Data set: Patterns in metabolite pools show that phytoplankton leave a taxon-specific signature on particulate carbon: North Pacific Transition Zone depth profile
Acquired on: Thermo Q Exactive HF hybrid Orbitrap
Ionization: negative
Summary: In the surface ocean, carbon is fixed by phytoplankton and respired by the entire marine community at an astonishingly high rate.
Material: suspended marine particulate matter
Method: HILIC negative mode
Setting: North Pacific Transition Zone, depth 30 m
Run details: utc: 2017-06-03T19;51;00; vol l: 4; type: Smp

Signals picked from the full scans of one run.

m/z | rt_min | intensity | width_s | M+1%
276.821 | 9.00 | 1.4e5 | 7 | -
158.844 | 9.02 | 4.6e5 | 33 | -
314.918 | 9.02 | 3.5e5 | 15 | -
95.979 | 9.02 | 1.5e5 | 5 | -
124.924 | 9.02 | 1.3e5 | 6 | -
156.997 | 9.03 | 3.2e5 | 14 | -
141.922 | 9.03 | 2.3e5 | 33 | -
81.045 | 9.03 | 2.1e5 | 9 | -
375.606 | 9.03 | 1.8e5 | 11 | -
234.920 | 9.03 | 1.2e5 | 9 | -
171.139 | 9.03 | 1.2e5 | 19 | -
112.998 | 9.03 | 1.0e5 | 6 | -
227.562 | 9.05 | 2.5e5 | 23 | -
156.005 | 9.06 | 1.9e5 | 17 | -
298.687 | 9.06 | 1.9e5 | 20 | -
134.035 | 9.06 | 1.4e5 | 12 | -
112.985 | 9.06 | 1.3e5 | 19 | -
132.056 | 9.08 | 3.1e5 | 12 | -
145.051 | 9.08 | 2.4e5 | 12 | -
61.009 | 9.08 | 2.1e5 | 23 | -
144.921 | 9.08 | 1.5e5 | 7 | -
91.039 | 9.08 | 1.5e5 | 14 | -
157.015 | 9.08 | 1.1e5 | 5 | -
61.003 | 9.09 | 3.9e5 | 12 | -
89.023 | 9.09 | 1.8e5 | 53 | -
101.035 | 9.09 | 1.7e5 | 42 | -
148.051 | 9.09 | 1.2e5 | 6 | -
275.907 | 9.11 | 4.7e5 | 13 | -
91.029 | 9.11 | 2.6e5 | 11 | -
277.905 | 9.11 | 2.3e5 | 12 | -
219.898 | 9.11 | 1.6e5 | 19 | -
195.980 | 9.12 | 3.3e5 | 10 | -
193.982 | 9.12 | 3.1e5 | 10 | -
273.909 | 9.12 | 2.4e5 | 14 | -
61.018 | 9.14 | 4.3e5 | 15 | -
256.086 | 9.14 | 3.3e5 | 46 | -
300.009 | 9.14 | 2.0e5 | 14 | -
60.979 | 9.14 | 1.8e5 | 12 | -
300.684 | 9.14 | 1.1e5 | 7 | -
109.005 | 9.15 | 6.3e5 | 10 | -
